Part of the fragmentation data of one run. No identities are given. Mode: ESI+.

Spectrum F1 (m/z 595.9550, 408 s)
144.0741 -> I=49
155.0959 -> I=33
166.0909 -> I=100
176.1009 -> I=35
177.1112 -> I=58
210.1181 -> I=31
265.1618 -> I=45
326.3026 -> I=30
375.2000 -> I=30
376.0975 -> I=31
421.2393 -> I=42
427.2897 -> I=38
537.3989 -> I=42
560.2607 -> I=31

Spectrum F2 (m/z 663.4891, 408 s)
85.0933 -> I=6
307.1140 -> I=9
327.0775 -> I=15
383.1440 -> I=41
384.1422 -> I=8
439.2031 -> I=86
440.2086 -> I=15
495.2686 -> I=100
496.2621 -> I=28
551.3281 -> I=91
552.3300 -> I=37
602.5054 -> I=6
607.3862 -> I=39
608.3981 -> I=13

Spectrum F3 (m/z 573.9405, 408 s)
89.0602 -> I=62
144.0777 -> I=100
163.0708 -> I=36
166.1047 -> I=42
186.9553 -> I=35
240.9637 -> I=33
242.9567 -> I=29
347.1763 -> I=50
377.2075 -> I=32
409.1619 -> I=29
413.2942 -> I=92
441.3174 -> I=40
472.3495 -> I=32
527.4122 -> I=43

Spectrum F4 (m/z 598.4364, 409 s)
107.0685 -> I=18
133.0922 -> I=40
166.0883 -> I=25
289.1651 -> I=18
350.1677 -> I=22
396.3909 -> I=18
497.2830 -> I=37
497.5447 -> I=20
498.1563 -> I=21
532.7104 -> I=19
542.3757 -> I=18
566.0201 -> I=20
581.0762 -> I=21
596.2936 -> I=100

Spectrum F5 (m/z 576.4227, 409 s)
89.0615 -> I=60
133.0889 -> I=100
188.0989 -> I=40
221.1439 -> I=47
333.1899 -> I=40
377.2318 -> I=46
527.3978 -> I=39

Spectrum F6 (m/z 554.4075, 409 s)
89.0603 -> I=100
113.0732 -> I=33
133.0879 -> I=49
134.0927 -> I=43
177.1154 -> I=88
222.1498 -> I=29
329.2687 -> I=31
331.0988 -> I=40
355.0634 -> I=33
375.1899 -> I=30
419.2209 -> I=32
471.3195 -> I=32
485.3498 -> I=29
523.0881 -> I=37

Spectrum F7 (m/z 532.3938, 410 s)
177.1345 -> I=88
215.1281 -> I=66
277.1802 -> I=97
329.2225 -> I=63
331.1801 -> I=69
333.1899 -> I=81
345.2113 -> I=91
426.3681 -> I=72
440.0598 -> I=100
529.4161 -> I=97
529.5425 -> I=69
530.3935 -> I=63

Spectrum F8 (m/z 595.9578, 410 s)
85.1051 -> I=53
144.0818 -> I=56
161.1150 -> I=65
166.0918 -> I=98
177.1121 -> I=81
188.1076 -> I=86
262.1294 -> I=56
333.2016 -> I=88
377.2097 -> I=81
393.1865 -> I=53
413.2943 -> I=74
441.2105 -> I=79
483.1054 -> I=100
574.4113 -> I=63

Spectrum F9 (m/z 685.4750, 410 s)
213.1134 -> I=75
354.7992 -> I=75
397.0003 -> I=56
440.1935 -> I=53
441.2105 -> I=58
496.2620 -> I=89
532.8723 -> I=72
533.3579 -> I=97
539.2331 -> I=53
552.3228 -> I=58
569.2287 -> I=56
608.4031 -> I=100

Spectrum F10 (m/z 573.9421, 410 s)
89.0603 -> I=51
133.0961 -> I=58
144.0783 -> I=57
166.0933 -> I=100
177.1144 -> I=62
221.0965 -> I=52
222.1498 -> I=62
285.1645 -> I=49
373.7280 -> I=74
421.2600 -> I=55
465.2419 -> I=49
471.3251 -> I=64
549.5399 -> I=62
556.0443 -> I=48

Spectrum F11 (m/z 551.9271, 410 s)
85.1020 -> I=44
89.0663 -> I=100
133.0907 -> I=27
136.0782 -> I=42
144.0790 -> I=58
168.1071 -> I=33
177.1175 -> I=47
256.0961 -> I=37
276.1624 -> I=33
286.1772 -> I=26
305.1590 -> I=35
499.2524 -> I=37
510.3661 -> I=28
528.3790 -> I=34

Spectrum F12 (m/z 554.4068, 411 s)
73.0687 -> I=53
80.0550 -> I=71
89.0605 -> I=86
177.1179 -> I=100
186.0939 -> I=60
199.1051 -> I=55
296.9421 -> I=47
326.3150 -> I=45
331.1808 -> I=64
341.2794 -> I=53
347.1690 -> I=59
377.2114 -> I=48
505.2105 -> I=66
509.2734 -> I=55

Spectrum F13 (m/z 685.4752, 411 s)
301.1641 -> I=42
314.0087 -> I=28
327.0869 -> I=28
439.2054 -> I=29
440.2079 -> I=29
469.4873 -> I=43
511.0443 -> I=29
532.3819 -> I=100
532.8734 -> I=58
533.8531 -> I=44
552.3332 -> I=47
561.9684 -> I=28
586.9156 -> I=58
609.4269 -> I=39

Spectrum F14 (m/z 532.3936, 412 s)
85.1111 -> I=44
111.0761 -> I=79
143.0220 -> I=44
177.1179 -> I=71
221.1377 -> I=100
222.1313 -> I=46
261.1504 -> I=44
299.2202 -> I=69
303.2141 -> I=67
315.1619 -> I=50
333.1790 -> I=58
377.2120 -> I=87
492.7940 -> I=69
528.3216 -> I=56

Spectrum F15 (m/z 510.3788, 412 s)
286.1995 -> I=58
309.1927 -> I=56
311.1237 -> I=67
318.9984 -> I=100
344.3125 -> I=96
348.1674 -> I=40
469.3907 -> I=69
471.3584 -> I=62
506.3574 -> I=69
507.3564 -> I=62
508.3435 -> I=44

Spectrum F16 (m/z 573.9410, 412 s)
144.0822 -> I=75
272.0996 -> I=55
273.1100 -> I=55
285.2836 -> I=59
286.1750 -> I=100
302.1161 -> I=68
331.1576 -> I=55
334.2037 -> I=75
340.2556 -> I=68
385.7903 -> I=57
409.1517 -> I=75
497.3610 -> I=61
516.6218 -> I=66
571.4005 -> I=55

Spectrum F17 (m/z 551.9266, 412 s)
144.0822 -> I=100
166.0923 -> I=45
172.0394 -> I=45
178.1118 -> I=34
180.7931 -> I=48
332.1792 -> I=45
333.1907 -> I=51
419.2257 -> I=37
438.2173 -> I=38
492.5959 -> I=52
513.4098 -> I=43
526.3404 -> I=40
526.9891 -> I=34
534.4343 -> I=45

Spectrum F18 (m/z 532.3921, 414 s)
89.0063 -> I=96
115.0271 -> I=53
133.0322 -> I=53
143.0171 -> I=58
219.0732 -> I=51
274.1644 -> I=51
287.1383 -> I=51
333.1673 -> I=60
345.2119 -> I=49
378.2153 -> I=67
416.3721 -> I=53
417.2310 -> I=49
526.3014 -> I=58
530.4040 -> I=100

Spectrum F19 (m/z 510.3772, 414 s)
124.0790 -> I=100
134.1003 -> I=55
321.8167 -> I=65
397.1662 -> I=67
426.4478 -> I=90
437.2436 -> I=65

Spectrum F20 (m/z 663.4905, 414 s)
327.0814 -> I=6
383.1400 -> I=34
439.2009 -> I=41
440.2018 -> I=14
442.2161 -> I=4
495.2656 -> I=100
496.2682 -> I=37
510.3383 -> I=6
510.8424 -> I=5
551.3311 -> I=72
552.3257 -> I=22
553.3367 -> I=8
607.3889 -> I=25
608.3926 -> I=12

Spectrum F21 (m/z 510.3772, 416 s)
133.0912 -> I=51
144.0824 -> I=100
333.1796 -> I=63
353.9246 -> I=46
361.3382 -> I=76
377.2249 -> I=76
399.2658 -> I=54
421.2256 -> I=46
445.3458 -> I=54
474.2930 -> I=49
479.6528 -> I=76
507.3553 -> I=85
508.3027 -> I=39

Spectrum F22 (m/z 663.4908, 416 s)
307.1133 -> I=8
327.0840 -> I=11
383.1426 -> I=45
384.1561 -> I=5
439.2030 -> I=77
440.2027 -> I=19
495.2694 -> I=100
496.2723 -> I=28
497.2910 -> I=7
511.3477 -> I=6
551.3294 -> I=76
552.3297 -> I=32
607.3903 -> I=29
608.3981 -> I=8

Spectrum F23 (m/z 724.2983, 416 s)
333.0338 -> I=3
359.0462 -> I=3
415.1063 -> I=3
495.2603 -> I=3
613.4630 -> I=2
627.1843 -> I=2
629.1640 -> I=2
667.2067 -> I=7
683.2313 -> I=46
684.2351 -> I=12
685.2344 -> I=19
685.4380 -> I=100
686.2400 -> I=5
686.4437 -> I=27

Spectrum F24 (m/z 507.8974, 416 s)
89.0666 -> I=60
109.1100 -> I=87
153.1262 -> I=60
193.1158 -> I=92
207.2185 -> I=57
221.1542 -> I=64
334.1926 -> I=36
347.1696 -> I=45
487.2071 -> I=47
505.3345 -> I=100

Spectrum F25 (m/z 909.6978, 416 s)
208.1096 -> I=8
242.1635 -> I=11
244.1818 -> I=13
246.1622 -> I=11
281.1646 -> I=9
286.1822 -> I=28
288.2014 -> I=58
289.2070 -> I=18
335.2422 -> I=10
393.3027 -> I=11
504.9964 -> I=8
537.3948 -> I=100
538.4094 -> I=32
576.4165 -> I=10

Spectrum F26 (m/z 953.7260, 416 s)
117.0943 -> I=2
118.0966 -> I=2
186.0594 -> I=2
286.1848 -> I=17
287.1858 -> I=13
288.2005 -> I=100
289.2005 -> I=15
290.1930 -> I=2
329.2065 -> I=2
341.3506 -> I=2
495.2742 -> I=2
499.2258 -> I=2
537.3954 -> I=3
849.3273 -> I=2

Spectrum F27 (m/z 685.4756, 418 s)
179.9462 -> I=5
370.8153 -> I=3
375.1794 -> I=4
440.2095 -> I=3
445.9254 -> I=3
552.3958 -> I=3
553.3490 -> I=3
609.3820 -> I=3
643.2955 -> I=100
644.2994 -> I=21
645.3141 -> I=8
655.3309 -> I=4
683.2355 -> I=6
683.4435 -> I=3

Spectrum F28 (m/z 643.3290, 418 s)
235.0550 -> I=54
375.1734 -> I=100
511.1937 -> I=80
592.2422 -> I=46
640.4302 -> I=88
641.3402 -> I=46

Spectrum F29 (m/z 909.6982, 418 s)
177.1101 -> I=6
245.1824 -> I=8
286.1860 -> I=50
288.2018 -> I=64
289.2022 -> I=10
393.3036 -> I=27
394.3146 -> I=6
397.0662 -> I=6
509.1834 -> I=8
537.3972 -> I=100
538.4021 -> I=49
539.3983 -> I=10
540.3921 -> I=6
577.3503 -> I=6

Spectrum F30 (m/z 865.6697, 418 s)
133.0876 -> I=71
179.1178 -> I=56
185.9903 -> I=65
204.1018 -> I=100
245.1657 -> I=50
329.2360 -> I=50
381.2726 -> I=88
471.1203 -> I=62
532.3627 -> I=69
533.8765 -> I=52
643.2465 -> I=65
663.2855 -> I=56
756.5453 -> I=50
809.2056 -> I=100

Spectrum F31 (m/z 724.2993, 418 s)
415.1094 -> I=3
417.1182 -> I=4
433.1231 -> I=4
477.0746 -> I=3
495.2724 -> I=4
667.1981 -> I=8
668.2253 -> I=4
683.2404 -> I=56
684.2458 -> I=15
685.2353 -> I=32
685.4406 -> I=100
686.2297 -> I=3
686.4409 -> I=30
687.4351 -> I=4

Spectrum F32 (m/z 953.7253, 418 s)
175.0631 -> I=3
244.1321 -> I=2
286.1801 -> I=13
286.2976 -> I=3
287.1893 -> I=16
288.2013 -> I=100
289.2036 -> I=30
291.2115 -> I=2
311.2223 -> I=3
330.2314 -> I=3
457.4269 -> I=3
537.3876 -> I=2
621.5269 -> I=2
640.5011 -> I=2

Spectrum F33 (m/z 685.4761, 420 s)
289.2059 -> I=17
311.2931 -> I=19
325.2917 -> I=26
326.2812 -> I=24
341.2331 -> I=23
368.3639 -> I=19
440.2223 -> I=24
444.8082 -> I=22
497.2674 -> I=22
552.3253 -> I=19
609.3969 -> I=19
643.2962 -> I=100
644.2911 -> I=85
645.3077 -> I=40

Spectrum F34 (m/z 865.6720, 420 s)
133.0766 -> I=55
134.1081 -> I=49
202.0848 -> I=51
204.1015 -> I=55
221.1146 -> I=77
265.1736 -> I=62
415.2773 -> I=60
532.8452 -> I=62
537.3843 -> I=81
592.3810 -> I=74
726.2930 -> I=60
730.6285 -> I=60
755.7379 -> I=100
761.4965 -> I=79

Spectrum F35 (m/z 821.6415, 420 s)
131.0768 -> I=58
155.1205 -> I=60
157.0797 -> I=58
158.0959 -> I=85
160.0737 -> I=45
161.1146 -> I=65
288.2032 -> I=100
488.3566 -> I=85
488.8410 -> I=47
563.3306 -> I=56
563.5727 -> I=48
685.4380 -> I=58
686.4337 -> I=47
712.5299 -> I=56

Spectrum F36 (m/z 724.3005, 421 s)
164.0090 -> I=3
333.0323 -> I=4
359.0627 -> I=3
361.0441 -> I=4
399.0778 -> I=4
551.3304 -> I=3
627.1585 -> I=3
667.1996 -> I=6
683.2354 -> I=35
684.2385 -> I=10
685.2338 -> I=14
685.4399 -> I=100
686.2350 -> I=3
686.4354 -> I=22

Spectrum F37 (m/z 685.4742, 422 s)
112.1266 -> I=40
133.0984 -> I=55
155.1837 -> I=42
173.0802 -> I=100
259.1866 -> I=53
282.2876 -> I=38
403.3643 -> I=45
496.2812 -> I=42
537.3856 -> I=47
552.3492 -> I=40
553.3431 -> I=47
607.3672 -> I=40
643.3016 -> I=93
672.4752 -> I=40

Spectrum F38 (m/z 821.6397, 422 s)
157.0793 -> I=64
160.0814 -> I=53
161.1164 -> I=71
177.1094 -> I=42
258.1614 -> I=51
272.2364 -> I=56
305.1819 -> I=53
311.3036 -> I=64
486.2922 -> I=44
488.3318 -> I=82
505.3108 -> I=60
537.3947 -> I=87
685.4341 -> I=100

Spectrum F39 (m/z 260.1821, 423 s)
130.0640 -> I=10
133.0616 -> I=7
134.0635 -> I=14
144.0439 -> I=10
146.0630 -> I=19
147.0703 -> I=10
159.0748 -> I=21
174.0518 -> I=9
175.0661 -> I=100
176.0720 -> I=8
188.0751 -> I=36
189.0755 -> I=14
258.1921 -> I=9

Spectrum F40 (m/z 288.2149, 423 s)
136.1082 -> I=10
146.0630 -> I=41
147.0739 -> I=9
158.0555 -> I=13
162.0625 -> I=13
174.0602 -> I=27
175.0648 -> I=86
186.0601 -> I=79
187.0618 -> I=17
188.0757 -> I=31
200.1012 -> I=13
214.1200 -> I=11
244.2607 -> I=15
286.1830 -> I=100

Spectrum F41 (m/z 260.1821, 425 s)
86.0605 -> I=12
133.0543 -> I=11
146.0644 -> I=14
147.0726 -> I=18
158.0475 -> I=9
159.0734 -> I=13
175.0661 -> I=100
176.0565 -> I=20
186.0659 -> I=13
188.0759 -> I=9
189.0798 -> I=13
201.0889 -> I=10
242.1533 -> I=10
258.1820 -> I=9

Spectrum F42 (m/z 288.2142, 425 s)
146.0652 -> I=31
147.0626 -> I=11
162.0505 -> I=11
174.0578 -> I=18
175.0657 -> I=98
186.0613 -> I=76
188.0707 -> I=34
198.0969 -> I=14
200.0754 -> I=15
201.0618 -> I=11
202.0913 -> I=12
226.1285 -> I=11
240.1340 -> I=11
286.1862 -> I=100

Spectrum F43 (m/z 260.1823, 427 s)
119.0821 -> I=9
146.0631 -> I=11
147.0685 -> I=15
158.0616 -> I=10
159.0710 -> I=15
160.0734 -> I=9
163.0550 -> I=9
175.0656 -> I=100
176.0736 -> I=11
186.0663 -> I=22
187.1739 -> I=9
188.0755 -> I=19
242.1534 -> I=10
258.1513 -> I=18

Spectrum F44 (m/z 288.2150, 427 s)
146.0603 -> I=21
147.0740 -> I=24
159.0777 -> I=20
174.0520 -> I=15
175.0656 -> I=76
176.0686 -> I=31
186.0581 -> I=98
187.0615 -> I=16
188.0710 -> I=46
189.0808 -> I=17
200.0718 -> I=13
202.0936 -> I=17
216.1116 -> I=10
286.1839 -> I=100

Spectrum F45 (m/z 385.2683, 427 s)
84.9877 -> I=2
102.0153 -> I=10
103.0186 -> I=2
118.9758 -> I=3
129.0267 -> I=2
160.9977 -> I=48
162.0031 -> I=3
162.9944 -> I=2
214.1295 -> I=3
231.1008 -> I=4
233.0941 -> I=1
273.1235 -> I=100
274.1260 -> I=14
275.1194 -> I=11

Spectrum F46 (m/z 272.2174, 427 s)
147.0697 -> I=13
159.0724 -> I=80
168.0745 -> I=14
172.0805 -> I=73
173.0816 -> I=30
175.0626 -> I=27
184.0763 -> I=100
185.0864 -> I=92
186.0785 -> I=13
198.0991 -> I=20
199.1010 -> I=14
200.0959 -> I=17
257.9568 -> I=10
270.1908 -> I=91

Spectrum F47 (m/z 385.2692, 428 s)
102.0158 -> I=23
103.0145 -> I=2
104.0110 -> I=1
118.9775 -> I=8
160.9981 -> I=50
161.9986 -> I=3
162.9971 -> I=3
231.1038 -> I=3
241.7473 -> I=1
273.1245 -> I=100
274.1263 -> I=16
275.1242 -> I=7
334.8808 -> I=1
382.2864 -> I=1

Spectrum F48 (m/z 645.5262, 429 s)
226.0921 -> I=50
234.1370 -> I=76
273.1423 -> I=48
277.0860 -> I=45
280.2037 -> I=45
371.1586 -> I=60
401.1535 -> I=69
537.3870 -> I=55
538.4070 -> I=45
554.5748 -> I=74
642.4307 -> I=100
643.4721 -> I=38

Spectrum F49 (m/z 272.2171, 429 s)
156.0826 -> I=10
159.0738 -> I=86
160.0780 -> I=33
161.0996 -> I=10
170.0640 -> I=14
172.0800 -> I=61
175.0629 -> I=48
184.0837 -> I=69
185.0850 -> I=71
186.0941 -> I=53
198.0862 -> I=13
199.0966 -> I=17
200.1052 -> I=10
270.1870 -> I=100

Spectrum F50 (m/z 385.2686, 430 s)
102.0153 -> I=8
103.0190 -> I=7
126.0470 -> I=10
160.8026 -> I=8
160.9988 -> I=73
162.0052 -> I=7
162.9931 -> I=16
175.0632 -> I=7
187.1135 -> I=7
273.1257 -> I=100
274.1221 -> I=14
275.1215 -> I=9
353.3143 -> I=12
382.2879 -> I=13

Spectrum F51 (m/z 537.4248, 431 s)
159.0755 -> I=25
198.0850 -> I=27
199.1329 -> I=27
209.1782 -> I=37
223.1353 -> I=81
279.1615 -> I=26
313.2876 -> I=20
314.2925 -> I=20
356.1236 -> I=26
496.2914 -> I=14
535.4022 -> I=100

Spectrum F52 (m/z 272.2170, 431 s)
159.0722 -> I=53
160.0849 -> I=10
168.0834 -> I=35
172.0789 -> I=43
173.0811 -> I=14
175.0632 -> I=15
184.0780 -> I=87
185.0887 -> I=14
186.0883 -> I=15
199.1122 -> I=10
231.2689 -> I=10
259.1364 -> I=10
269.1333 -> I=12
270.1920 -> I=100

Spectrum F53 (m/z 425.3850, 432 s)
172.9943 -> I=14
191.0663 -> I=17
240.2728 -> I=19
279.1697 -> I=19
385.2406 -> I=17
386.0292 -> I=17
391.2695 -> I=17
407.2863 -> I=17
423.3284 -> I=100
423.4400 -> I=16

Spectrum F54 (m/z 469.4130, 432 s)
111.0294 -> I=26
116.0603 -> I=25
148.9432 -> I=22
172.1180 -> I=100
197.1317 -> I=23
232.1806 -> I=23
314.2016 -> I=24
368.3707 -> I=24
369.3556 -> I=23
466.9093 -> I=23
467.1573 -> I=18
467.3915 -> I=27

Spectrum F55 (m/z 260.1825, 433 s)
130.0644 -> I=7
144.0826 -> I=9
147.0701 -> I=13
159.0710 -> I=15
160.0714 -> I=10
172.0786 -> I=19
175.0652 -> I=100
176.0709 -> I=17
177.0759 -> I=7
186.0635 -> I=9
188.0768 -> I=37
189.0715 -> I=9
190.0983 -> I=7
258.1566 -> I=11

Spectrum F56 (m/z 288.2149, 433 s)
146.0634 -> I=12
159.0739 -> I=26
162.0638 -> I=12
172.0850 -> I=8
175.0670 -> I=77
176.0701 -> I=10
186.0603 -> I=75
188.0712 -> I=15
189.0836 -> I=10
198.0905 -> I=9
202.0849 -> I=7
244.2215 -> I=8
270.1900 -> I=7
286.1847 -> I=100

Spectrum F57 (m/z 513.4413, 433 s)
159.0753 -> I=41
172.1219 -> I=100
212.1013 -> I=76
226.9680 -> I=37
258.1518 -> I=56
260.1734 -> I=61
264.1366 -> I=46
271.0394 -> I=50
286.0576 -> I=48
361.1568 -> I=39
386.1795 -> I=46
471.1296 -> I=41
510.3398 -> I=59
511.4997 -> I=35

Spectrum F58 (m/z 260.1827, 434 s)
144.0519 -> I=15
146.0625 -> I=16
147.0752 -> I=27
148.0759 -> I=11
158.0638 -> I=15
158.1199 -> I=14
159.0725 -> I=22
162.0594 -> I=10
172.0785 -> I=16
175.0651 -> I=100
176.0723 -> I=17
188.0752 -> I=14
189.1130 -> I=11
258.1683 -> I=18

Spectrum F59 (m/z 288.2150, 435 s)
146.0626 -> I=25
147.0695 -> I=17
159.0721 -> I=25
161.0510 -> I=6
174.0522 -> I=9
175.0675 -> I=83
176.0759 -> I=18
184.0790 -> I=9
186.0594 -> I=100
187.0672 -> I=10
188.0745 -> I=26
200.0755 -> I=10
214.0910 -> I=7
286.1834 -> I=87

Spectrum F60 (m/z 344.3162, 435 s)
159.0752 -> I=11
189.1765 -> I=11
230.1548 -> I=15
238.1038 -> I=12
246.1777 -> I=15
258.0944 -> I=13
314.2507 -> I=34
328.2735 -> I=100
329.2749 -> I=44
342.1116 -> I=12
342.2582 -> I=16

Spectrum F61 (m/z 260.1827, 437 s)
120.0787 -> I=14
133.0541 -> I=11
146.0627 -> I=26
147.0689 -> I=36
158.0633 -> I=11
159.0677 -> I=14
161.0505 -> I=19
163.0547 -> I=7
175.0659 -> I=100
176.0704 -> I=33
186.0550 -> I=11
188.0739 -> I=49
202.0932 -> I=10
258.1739 -> I=7

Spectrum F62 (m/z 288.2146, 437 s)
146.0641 -> I=22
147.0707 -> I=9
149.9479 -> I=10
159.0719 -> I=9
161.0505 -> I=12
175.0655 -> I=64
176.0683 -> I=17
177.0329 -> I=7
184.0818 -> I=21
186.0625 -> I=53
188.0786 -> I=21
200.0815 -> I=16
202.0900 -> I=9
286.1826 -> I=100

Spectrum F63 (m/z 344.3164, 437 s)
188.0729 -> I=27
230.1542 -> I=25
244.1807 -> I=19
261.1605 -> I=22
286.1884 -> I=25
314.2402 -> I=15
315.2452 -> I=53
327.7672 -> I=26
328.2917 -> I=29
329.2720 -> I=100
342.2628 -> I=25

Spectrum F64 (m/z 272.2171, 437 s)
145.0477 -> I=13
146.0651 -> I=15
159.0724 -> I=100
160.0811 -> I=19
167.0758 -> I=20
172.0802 -> I=38
173.0818 -> I=12
184.0826 -> I=26
185.0839 -> I=27
186.0876 -> I=24
198.0898 -> I=17
215.1284 -> I=14
252.1537 -> I=11
270.1854 -> I=57

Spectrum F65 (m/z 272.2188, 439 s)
159.0725 -> I=29
160.0761 -> I=15
169.0922 -> I=9
171.0957 -> I=15
172.0799 -> I=30
173.0775 -> I=14
174.0937 -> I=9
175.0648 -> I=21
184.0801 -> I=55
185.0890 -> I=69
186.0652 -> I=22
198.0816 -> I=13
214.0825 -> I=8
270.1861 -> I=100

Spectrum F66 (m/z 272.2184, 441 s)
119.0820 -> I=16
159.0737 -> I=81
160.0813 -> I=14
168.0825 -> I=12
172.0833 -> I=58
173.0834 -> I=38
174.0938 -> I=19
175.0623 -> I=12
184.0793 -> I=69
185.0828 -> I=30
186.1025 -> I=26
188.0836 -> I=18
270.1903 -> I=100

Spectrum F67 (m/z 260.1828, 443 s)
147.0661 -> I=14
156.0822 -> I=12
159.0736 -> I=28
173.0777 -> I=18
175.0669 -> I=100
176.0759 -> I=19
186.0829 -> I=13
188.0764 -> I=58
189.0797 -> I=14
258.1480 -> I=42

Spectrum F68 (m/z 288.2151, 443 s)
147.0716 -> I=36
148.0728 -> I=22
159.0668 -> I=27
161.0506 -> I=13
162.0553 -> I=26
172.0811 -> I=15
175.0662 -> I=60
176.0590 -> I=16
186.0527 -> I=50
187.0604 -> I=19
188.0705 -> I=30
200.0762 -> I=14
215.1005 -> I=17
286.1831 -> I=100

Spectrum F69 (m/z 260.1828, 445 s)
115.0552 -> I=14
133.0634 -> I=20
147.0670 -> I=14
148.0814 -> I=16
158.0623 -> I=18
159.0758 -> I=21
162.0627 -> I=30
175.0655 -> I=100
177.0680 -> I=11
186.0602 -> I=12
188.0742 -> I=28
189.0896 -> I=14
258.1991 -> I=17

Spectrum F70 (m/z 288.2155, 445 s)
133.0624 -> I=12
146.0638 -> I=13
158.0644 -> I=17
160.0823 -> I=12
162.0562 -> I=17
174.0528 -> I=10
175.0676 -> I=66
184.0917 -> I=14
186.0577 -> I=64
187.0702 -> I=19
188.0775 -> I=46
202.0946 -> I=23
216.1126 -> I=10
286.1869 -> I=100

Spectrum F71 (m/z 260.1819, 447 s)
144.0829 -> I=7
146.0669 -> I=9
147.0688 -> I=13
159.0756 -> I=9
172.0736 -> I=9
175.0671 -> I=100
186.1025 -> I=9
188.0706 -> I=22
189.0918 -> I=8
199.1240 -> I=11
200.1147 -> I=9
202.0853 -> I=9
203.1106 -> I=7
258.1575 -> I=9

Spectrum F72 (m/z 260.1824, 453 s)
119.0800 -> I=25
130.0716 -> I=43
146.0631 -> I=35
147.0697 -> I=24
159.0721 -> I=48
160.0737 -> I=31
162.0557 -> I=26
172.0764 -> I=27
175.0636 -> I=100
175.1557 -> I=22
176.0713 -> I=31
186.1031 -> I=35
187.1010 -> I=32
258.1494 -> I=19

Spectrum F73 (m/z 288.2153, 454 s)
146.0625 -> I=27
147.0676 -> I=21
159.0708 -> I=12
162.0544 -> I=24
163.0635 -> I=14
175.0705 -> I=52
184.0825 -> I=25
186.0610 -> I=57
187.0609 -> I=15
189.0802 -> I=24
198.0995 -> I=21
201.0835 -> I=17
214.0792 -> I=17
286.1844 -> I=100

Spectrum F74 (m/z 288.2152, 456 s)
107.0750 -> I=13
119.0747 -> I=12
122.9664 -> I=11
146.0606 -> I=10
156.0897 -> I=12
159.0778 -> I=17
167.0754 -> I=13
175.0673 -> I=45
186.0596 -> I=44
188.0797 -> I=15
189.0762 -> I=21
200.0701 -> I=17
274.1530 -> I=13
286.1844 -> I=100

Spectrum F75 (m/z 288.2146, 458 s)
133.0540 -> I=11
144.0437 -> I=14
145.0630 -> I=12
146.0640 -> I=33
156.0740 -> I=11
172.0725 -> I=13
174.0599 -> I=14
175.0663 -> I=52
186.0581 -> I=61
188.0744 -> I=36
189.0941 -> I=16
190.0799 -> I=11
212.1096 -> I=13
286.1819 -> I=100

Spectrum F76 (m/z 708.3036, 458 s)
299.0383 -> I=6
317.0446 -> I=7
333.0677 -> I=10
399.1032 -> I=6
415.1127 -> I=7
433.1238 -> I=8
611.1624 -> I=6
651.2039 -> I=12
652.2057 -> I=8
667.2408 -> I=100
668.2378 -> I=35
669.2334 -> I=31
670.2405 -> I=18
685.2378 -> I=10

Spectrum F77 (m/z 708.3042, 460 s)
298.2407 -> I=8
299.0243 -> I=14
317.0419 -> I=9
333.0471 -> I=13
385.0964 -> I=8
399.0836 -> I=10
419.1221 -> I=11
651.2107 -> I=18
653.2015 -> I=8
667.2440 -> I=100
668.2450 -> I=42
669.2422 -> I=67
670.2462 -> I=10
671.2600 -> I=15

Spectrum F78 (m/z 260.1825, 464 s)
134.0860 -> I=10
146.0678 -> I=22
147.0704 -> I=52
148.0732 -> I=18
158.9788 -> I=16
159.0691 -> I=27
162.0588 -> I=11
172.0732 -> I=26
173.0781 -> I=16
175.0665 -> I=100
186.0638 -> I=34
188.0709 -> I=22
189.1152 -> I=13
258.1518 -> I=16

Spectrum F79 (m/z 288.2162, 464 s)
115.0548 -> I=17
118.0759 -> I=13
146.0590 -> I=12
159.0692 -> I=24
160.0737 -> I=9
173.0949 -> I=11
175.0684 -> I=31
176.0764 -> I=11
186.0622 -> I=49
188.0714 -> I=18
200.0511 -> I=10
230.1163 -> I=14
234.1077 -> I=9
286.1849 -> I=100

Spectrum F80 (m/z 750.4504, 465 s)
174.9448 -> I=7
269.1118 -> I=7
331.1352 -> I=7
387.2450 -> I=8
488.1929 -> I=10
492.3000 -> I=9
615.5019 -> I=8
654.3281 -> I=8
655.2811 -> I=7
694.3560 -> I=10
709.3820 -> I=100
710.3856 -> I=49
711.3809 -> I=45
712.3949 -> I=20

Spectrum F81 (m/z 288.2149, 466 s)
133.0547 -> I=11
146.0618 -> I=37
147.0803 -> I=13
159.0729 -> I=21
174.0608 -> I=13
175.0661 -> I=73
176.0654 -> I=16
186.0578 -> I=45
187.0623 -> I=54
188.0711 -> I=58
200.0784 -> I=16
202.0850 -> I=11
209.1043 -> I=13
286.1856 -> I=100

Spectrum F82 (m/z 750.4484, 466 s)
159.9690 -> I=8
193.1073 -> I=8
313.0391 -> I=9
331.1471 -> I=9
441.3067 -> I=10
459.2691 -> I=9
632.4215 -> I=7
693.3605 -> I=20
694.3510 -> I=14
695.3505 -> I=8
709.3884 -> I=100
710.3907 -> I=81
711.3945 -> I=36
712.3911 -> I=15

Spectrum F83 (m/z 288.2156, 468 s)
119.0760 -> I=15
147.0709 -> I=29
172.0741 -> I=29
175.0692 -> I=73
176.0776 -> I=14
184.1039 -> I=16
186.0569 -> I=57
187.0643 -> I=34
188.0751 -> I=44
201.0813 -> I=12
202.0949 -> I=13
208.8195 -> I=16
251.1649 -> I=12
286.1847 -> I=100

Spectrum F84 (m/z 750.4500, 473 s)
269.2563 -> I=9
305.2472 -> I=9
333.2644 -> I=6
405.1694 -> I=12
519.2740 -> I=9
653.2966 -> I=10
678.5687 -> I=6
683.6093 -> I=7
693.3314 -> I=13
696.3297 -> I=7
709.3788 -> I=100
710.3944 -> I=32
711.3806 -> I=31
712.3663 -> I=14

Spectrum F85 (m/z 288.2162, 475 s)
104.0561 -> I=12
130.0710 -> I=9
143.0660 -> I=6
151.1208 -> I=6
175.0653 -> I=23
176.0671 -> I=22
186.0593 -> I=32
187.0630 -> I=13
188.0727 -> I=11
189.0756 -> I=9
200.0790 -> I=8
202.0890 -> I=6
259.2066 -> I=8
286.1863 -> I=100

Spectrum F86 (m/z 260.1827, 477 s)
146.0628 -> I=14
147.0800 -> I=17
159.0667 -> I=12
172.0810 -> I=16
175.0641 -> I=100
176.0677 -> I=55
177.0753 -> I=13
186.0561 -> I=17
188.0758 -> I=16
190.0801 -> I=10
200.1090 -> I=8
258.1467 -> I=24

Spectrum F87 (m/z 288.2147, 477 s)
93.0624 -> I=21
172.0894 -> I=17
174.0601 -> I=43
175.0613 -> I=100
176.0674 -> I=19
184.0818 -> I=17
186.0606 -> I=89
188.0816 -> I=17
198.0898 -> I=25
202.0932 -> I=48
204.1281 -> I=16
219.9892 -> I=21
256.1780 -> I=28
286.1841 -> I=93

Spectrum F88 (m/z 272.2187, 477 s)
130.0712 -> I=29
159.0735 -> I=100
160.0812 -> I=35
171.0624 -> I=43
172.0789 -> I=64
173.0764 -> I=48
184.0750 -> I=77
185.0951 -> I=33
186.0938 -> I=27
253.1872 -> I=27
270.1920 -> I=89

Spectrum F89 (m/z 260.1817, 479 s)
130.0716 -> I=78
133.0472 -> I=50
146.0556 -> I=52
147.0742 -> I=56
157.0557 -> I=64
159.0705 -> I=100
162.0638 -> I=54
172.0732 -> I=52
175.0648 -> I=90
176.0764 -> I=78
177.0928 -> I=74
186.0544 -> I=54
188.0815 -> I=58
198.0904 -> I=92

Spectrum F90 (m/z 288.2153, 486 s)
146.0644 -> I=62
159.0665 -> I=100
172.0724 -> I=22
173.0773 -> I=21
175.0670 -> I=81
176.0662 -> I=36
186.0613 -> I=34
188.0763 -> I=33
197.0860 -> I=21
198.0938 -> I=41
212.1281 -> I=26
275.1252 -> I=27
285.3476 -> I=23
286.1827 -> I=92

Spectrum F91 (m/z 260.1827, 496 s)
130.0643 -> I=11
146.0657 -> I=13
147.0665 -> I=10
159.0696 -> I=25
162.0637 -> I=10
172.0732 -> I=9
175.0667 -> I=100
183.0719 -> I=9
186.0595 -> I=9
187.0957 -> I=9
188.0757 -> I=9
258.1545 -> I=12

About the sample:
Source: Pseudomonas aeruginosa
MS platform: microTOF LC
Preparation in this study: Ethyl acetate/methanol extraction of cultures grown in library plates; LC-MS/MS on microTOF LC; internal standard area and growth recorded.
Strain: PA14
Extract: ethyl acetate/methanol
Genotype: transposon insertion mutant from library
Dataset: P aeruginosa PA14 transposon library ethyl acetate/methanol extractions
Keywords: proteomics
Accession: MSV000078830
